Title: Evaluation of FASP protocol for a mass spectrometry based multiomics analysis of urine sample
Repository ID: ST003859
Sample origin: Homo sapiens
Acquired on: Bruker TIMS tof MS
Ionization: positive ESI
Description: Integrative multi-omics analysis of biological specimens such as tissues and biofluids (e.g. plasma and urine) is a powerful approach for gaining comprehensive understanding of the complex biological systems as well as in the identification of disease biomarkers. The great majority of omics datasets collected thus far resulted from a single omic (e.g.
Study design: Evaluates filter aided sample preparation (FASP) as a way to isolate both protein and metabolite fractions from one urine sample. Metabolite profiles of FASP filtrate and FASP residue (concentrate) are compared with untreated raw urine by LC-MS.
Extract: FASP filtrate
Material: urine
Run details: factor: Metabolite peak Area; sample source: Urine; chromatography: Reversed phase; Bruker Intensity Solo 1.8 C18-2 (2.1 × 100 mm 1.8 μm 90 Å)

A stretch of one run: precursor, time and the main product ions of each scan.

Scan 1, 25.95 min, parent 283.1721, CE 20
large (>20%): 45.0328 | small (<20%): 43.0568 139.1120 163.9979 59.0485 83.0862 192.9778 55.0542 60.3832

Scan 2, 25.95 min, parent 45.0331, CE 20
large (>20%): 43.3698

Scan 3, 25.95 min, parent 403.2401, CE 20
large (>20%): 403.2397 373.3384 342.6992 324.9199 | small (<20%): 50.0313 55.0436 98.0058 151.8079 222.8750 256.8094 287.8782 318.7252 323.0864

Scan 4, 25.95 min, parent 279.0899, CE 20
large (>20%): 64.0156 118.9419 114.9823 117.9326 158.9746 217.0039 128.9374 201.0362 178.9964 41.0387 159.9530 100.9323 159.9743 56.9407

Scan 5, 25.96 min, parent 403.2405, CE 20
large (>20%): 403.2422 | small (<20%): 362.9482 88.9886 96.0612 272.7305 301.8276 328.7386 339.8826 347.8245 375.1992

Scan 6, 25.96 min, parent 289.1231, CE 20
large (>20%): 224.9607 145.8986 185.9657 | small (<20%): 102.9142 140.1393 169.1150

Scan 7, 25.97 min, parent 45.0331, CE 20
large (>20%): 44.9782

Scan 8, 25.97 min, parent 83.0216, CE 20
large (>20%): 44.2509 56.9750 57.5816 57.8013 60.8321 66.4070 66.6121 69.0873 77.9342

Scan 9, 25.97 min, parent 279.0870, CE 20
large (>20%): 72.9366 135.9446 56.9430 55.9329 279.0891 180.0011 206.9082 119.9406 117.9332 116.9729 201.0612 130.9759 132.9677 205.0164

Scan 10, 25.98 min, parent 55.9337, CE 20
large (>20%): 55.9339 | small (<20%): 49.2451 49.9880

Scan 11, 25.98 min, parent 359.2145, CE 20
large (>20%): 45.0322 359.2109 243.9692 152.9937 43.0299 70.0706 75.1075 130.1142 134.8995 300.6927 347.9417

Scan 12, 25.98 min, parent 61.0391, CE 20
large (>20%): 49.9435

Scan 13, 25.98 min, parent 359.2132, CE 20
large (>20%): 359.2173 57.0701 284.8148 303.1783 208.8972 | small (<20%): 45.0660 102.0788 154.1719 261.9123

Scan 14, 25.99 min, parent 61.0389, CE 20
large (>20%): 41.3709 58.4363

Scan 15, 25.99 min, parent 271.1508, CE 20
large (>20%): 168.9239 137.9781 194.9856 150.9284 184.0124 254.2449 254.9916 | small (<20%): 44.0410 115.1560 119.8427 132.1625 154.9731 214.0478 268.9592

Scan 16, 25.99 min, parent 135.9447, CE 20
large (>20%): 107.0476 91.0537 | small (<20%): 50.6334 51.6281 58.8480 70.5503 80.5194 86.8328 97.1023 101.8264

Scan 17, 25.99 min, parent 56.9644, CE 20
large (>20%): 56.9642 55.9336 55.9473 | small (<20%): 55.5696

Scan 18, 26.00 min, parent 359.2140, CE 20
large (>20%): 57.0678 299.9246 112.8921 199.8556 258.8913 | small (<20%): 152.9721 195.1634 218.8342 265.9236

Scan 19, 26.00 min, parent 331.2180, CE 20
large (>20%): 55.9343 182.0780 229.9512 275.0168 57.0697 71.0967 270.2393 242.9274 291.0108 | small (<20%): 101.8677 158.9546 196.9945 306.0198

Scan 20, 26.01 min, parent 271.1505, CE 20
large (>20%): 157.9634 45.0332 150.9107 81.0678 210.9643 | small (<20%): 139.8511 153.9339 204.1843 226.9197 243.2854

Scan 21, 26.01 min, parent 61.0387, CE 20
large (>20%): 53.1295 54.6711

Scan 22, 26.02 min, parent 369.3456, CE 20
large (>20%): 227.1249 45.0322 61.0404 57.0731 263.1453 206.9917 266.8958 133.0840 369.3431 | small (<20%): 45.0148 194.1558 57.8957 57.0474 167.8746

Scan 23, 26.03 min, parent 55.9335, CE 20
large (>20%): 55.9346

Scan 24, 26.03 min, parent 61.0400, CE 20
large (>20%): 44.9787 46.8022 55.3425

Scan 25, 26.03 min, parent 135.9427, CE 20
large (>20%): 67.0539 43.9836 | small (<20%): 69.9128 82.0014

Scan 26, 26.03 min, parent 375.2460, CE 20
large (>20%): 375.2430 286.2825 191.1050 | small (<20%): 60.0404 75.9051 75.9818 97.9311 127.8579 133.0892 156.1198 186.0675 231.9189 241.2549 251.2234

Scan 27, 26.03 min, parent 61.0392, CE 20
large (>20%): 49.1360 49.8014

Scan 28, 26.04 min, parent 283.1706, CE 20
large (>20%): 57.0697 67.0529 164.9933 115.0616 176.9899 170.1531 | small (<20%): 51.9266 137.9339 143.1208

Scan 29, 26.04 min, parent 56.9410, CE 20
large (>20%): 56.9417 40.6001 43.7224

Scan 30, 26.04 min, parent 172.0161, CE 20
large (>20%): 40.4310 41.5581 46.1871 57.4219 61.3542 80.4743 81.1185 85.4324 99.0917 114.3192 131.8627 142.6999 149.2778 161.1179

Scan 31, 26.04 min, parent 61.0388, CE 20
large (>20%): 44.2593 51.9266

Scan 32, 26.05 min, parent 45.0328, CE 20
large (>20%): 41.3557

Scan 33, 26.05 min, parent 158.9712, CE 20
large (>20%): 56.9405 55.9345 57.9331 43.0660 48.9620 151.0652

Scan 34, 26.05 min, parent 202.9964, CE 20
large (>20%): 46.0419 96.0643 144.1795 158.9387 170.1344

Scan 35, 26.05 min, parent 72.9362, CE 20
large (>20%): 55.9333 | small (<20%): 57.7798 62.8131 64.2122 68.6699

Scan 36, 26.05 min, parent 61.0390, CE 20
large (>20%): 43.9829 | small (<20%): 57.1151

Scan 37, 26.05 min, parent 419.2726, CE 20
large (>20%): 419.2686 249.8678 | small (<20%): 90.0011 160.1497 186.7778 257.7776 260.9162 341.7018

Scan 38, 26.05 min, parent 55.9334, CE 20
large (>20%): 51.4771 55.9312 | small (<20%): 48.7160

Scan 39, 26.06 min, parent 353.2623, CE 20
large (>20%): 46.0644 61.0399 202.9313 49.9080 143.8381 270.0739 293.7130 348.6927

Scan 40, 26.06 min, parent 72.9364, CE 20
large (>20%): 72.9345 55.9321 56.4530 47.5417 56.7818 57.5053 67.0232 68.6282

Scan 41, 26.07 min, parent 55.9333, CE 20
large (>20%): 55.9332

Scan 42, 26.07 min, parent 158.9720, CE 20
large (>20%): 43.0545 55.9333 136.9501 56.9428 62.9190 64.0511 125.0654

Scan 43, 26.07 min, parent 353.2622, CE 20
large (>20%): 45.0337 187.9261 165.0902 228.0074 293.1716 121.0626 251.9763 | small (<20%): 63.9580 66.8843 249.1104 261.8106

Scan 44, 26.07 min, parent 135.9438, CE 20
large (>20%): 55.9331 40.0024 64.2449 117.6521 131.8735

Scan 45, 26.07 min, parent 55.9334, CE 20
large (>20%): 55.9336 41.0007

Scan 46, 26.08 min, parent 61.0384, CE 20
large (>20%): 44.9774 40.1995 41.7854

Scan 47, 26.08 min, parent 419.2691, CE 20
large (>20%): 419.2739 | small (<20%): 42.9969 153.8072 177.2012 208.2197 214.9086 255.7426 285.2760 298.9510 363.2101

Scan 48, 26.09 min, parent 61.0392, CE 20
large (>20%): 61.3432

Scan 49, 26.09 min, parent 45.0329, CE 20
large (>20%): 44.9458 44.9563

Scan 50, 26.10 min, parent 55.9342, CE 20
large (>20%): 55.9341 51.1683 52.3989

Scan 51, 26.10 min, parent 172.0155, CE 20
large (>20%): 46.0652 | small (<20%): 43.0155 104.8847

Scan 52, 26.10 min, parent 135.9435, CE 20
large (>20%): 41.5976 42.2418 45.9140 50.6144 93.1566 95.9041 122.6132

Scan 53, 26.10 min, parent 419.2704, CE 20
large (>20%): 419.2686 61.0384 67.0538 299.0651 378.8304 302.9722 | small (<20%): 54.0407 120.9619 132.0577 171.0829 332.7259 359.0257

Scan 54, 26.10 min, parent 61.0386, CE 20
large (>20%): 43.9827 | small (<20%): 46.6046 55.9240

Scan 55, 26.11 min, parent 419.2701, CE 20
large (>20%): 305.9627 419.2671 249.9639 401.8880 313.3104 175.1193 | small (<20%): 76.9163 121.8868 163.8626 188.2004 224.8080 269.9550 309.7207 312.8487

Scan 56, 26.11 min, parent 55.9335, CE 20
large (>20%): 55.9359 46.5510 43.4599 45.7098 49.6950 52.6084

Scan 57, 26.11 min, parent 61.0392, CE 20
large (>20%): 44.0128 41.5500 42.0785

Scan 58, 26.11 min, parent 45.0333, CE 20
large (>20%): 44.6281 45.2011

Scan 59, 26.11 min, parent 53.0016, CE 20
large (>20%): 53.0013 | small (<20%): 42.0051 43.1021 44.9226 47.6946

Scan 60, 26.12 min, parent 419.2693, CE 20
large (>20%): 419.2714 385.8475 207.9839 359.2108 | small (<20%): 116.1431 142.8201 149.8430 149.8968 224.0733 318.9272 336.6595 337.9122 368.3081

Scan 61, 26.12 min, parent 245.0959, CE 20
large (>20%): 152.9940 | small (<20%): 58.9928 123.1149 165.9557 167.1098 167.8787 196.9592 237.2655

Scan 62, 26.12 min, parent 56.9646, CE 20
large (>20%): 42.6247 54.2350

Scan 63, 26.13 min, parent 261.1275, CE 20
large (>20%): 141.9466 261.1251 133.1075 202.9602 242.0174 117.9316 109.0986 | small (<20%): 232.9493 120.0785 200.8962 245.9994

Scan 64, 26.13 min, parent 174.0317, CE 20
large (>20%): 126.0888 86.0000 88.8686 110.9763 118.0035 144.1455 164.0679 165.0135 166.1562

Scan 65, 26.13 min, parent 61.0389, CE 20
large (>20%): 48.8104 49.9080

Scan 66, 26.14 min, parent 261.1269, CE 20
large (>20%): 130.9777 71.0475 143.0008 147.1196 148.9884 | small (<20%): 53.9668 54.9038 64.9802 127.0347 176.2192 258.1663

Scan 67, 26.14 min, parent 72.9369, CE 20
large (>20%): 43.0185 55.9335 41.0409 43.7027 49.1999 62.7197 63.8500

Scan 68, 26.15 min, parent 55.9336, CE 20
large (>20%): 55.9336

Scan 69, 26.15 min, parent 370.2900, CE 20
large (>20%): 61.0388 227.1257 79.0523 43.0536 73.0469 89.0624 122.0678 | small (<20%): 298.9578 45.0317 45.3958 47.4604 62.8492 67.5492 85.8484

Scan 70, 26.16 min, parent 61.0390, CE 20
large (>20%): 46.7012 48.9203 52.7384 56.3291 56.4707

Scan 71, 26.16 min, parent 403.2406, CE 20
large (>20%): 354.9904 146.9707 403.2440 202.8238 | small (<20%): 61.9973 79.0369 93.0201 162.1249 194.2292 249.9222 283.2568 290.3181 292.3569 292.9807

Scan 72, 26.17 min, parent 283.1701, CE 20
large (>20%): 45.0327 44.0129 111.0798 55.0517 61.0395 89.0594 172.0150 176.9896 112.0898 120.0872 43.0197 | small (<20%): 167.1400 76.9302 71.0837

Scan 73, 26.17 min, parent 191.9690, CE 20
large (>20%): 59.0484 55.9334 86.0466 109.0377 112.1001 127.1091

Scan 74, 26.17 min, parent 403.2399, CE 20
large (>20%): 344.1940 361.8218 403.2379 207.9816 214.0754 223.7746 263.8950 327.7903 384.9738

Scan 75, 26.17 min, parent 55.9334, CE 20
large (>20%): 55.9331 | small (<20%): 44.5610

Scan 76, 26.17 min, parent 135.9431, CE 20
large (>20%): 60.9853 43.0299 52.0626 56.0181 116.1431

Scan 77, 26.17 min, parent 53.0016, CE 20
large (>20%): 53.0036 | small (<20%): 40.2314

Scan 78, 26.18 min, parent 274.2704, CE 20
large (>20%): 158.9725 274.2707 164.9591 160.9722 138.9621 43.0174 255.2439 | small (<20%): 95.9934 175.8522 214.0570

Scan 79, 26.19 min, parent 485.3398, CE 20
large (>20%): 161.8693 121.0626 396.7663 209.1187 291.2242 414.8920 364.8359 408.8733 149.1381 292.2427 41.0570 83.9830 212.7758 227.9223

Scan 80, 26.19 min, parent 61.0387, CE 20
large (>20%): 40.2055

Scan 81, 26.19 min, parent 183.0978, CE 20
large (>20%): 121.6509 49.5533 77.8787 86.3618 121.7931 123.8310 142.3434 166.1197

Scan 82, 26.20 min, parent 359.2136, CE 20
large (>20%): 164.9167 57.0690 301.0762 359.2178 51.0155 131.1669 160.0980 192.7818 195.9371 269.0571 269.2686 318.6578

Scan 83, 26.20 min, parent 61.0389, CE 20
large (>20%): 41.2345 51.9742 55.7924

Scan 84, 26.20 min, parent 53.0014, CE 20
large (>20%): 49.6596

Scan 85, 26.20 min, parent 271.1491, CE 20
large (>20%): 120.9511 211.1396 255.2502 | small (<20%): 61.9751 65.0918 140.0686 150.0624 190.8705 223.7534 245.7924 267.3120

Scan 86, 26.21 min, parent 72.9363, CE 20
large (>20%): 40.7113 40.9765 45.8459 47.7098 58.5397 67.1056

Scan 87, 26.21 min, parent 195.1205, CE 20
large (>20%): 98.9889 137.9348 | small (<20%): 50.8719 54.6432 58.9928 108.1549 112.4198 119.5280 174.7202

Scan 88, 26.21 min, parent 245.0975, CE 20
large (>20%): 71.0847 87.1027 61.0435 | small (<20%): 176.0983 52.9006 64.0813 82.0270 87.9966 102.0581 106.0728 140.1281 151.1386 223.0956 230.9768

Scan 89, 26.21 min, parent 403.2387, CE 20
large (>20%): 403.2365 45.0333 168.0686 323.9168 224.0238 345.2425 177.9823 | small (<20%): 47.9315 114.8998 171.8073 186.8230 237.9656 248.8128 277.9255

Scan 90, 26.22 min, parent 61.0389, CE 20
large (>20%): 46.5982 47.5211

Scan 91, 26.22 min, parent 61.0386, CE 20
large (>20%): 45.9779 | small (<20%): 47.4258
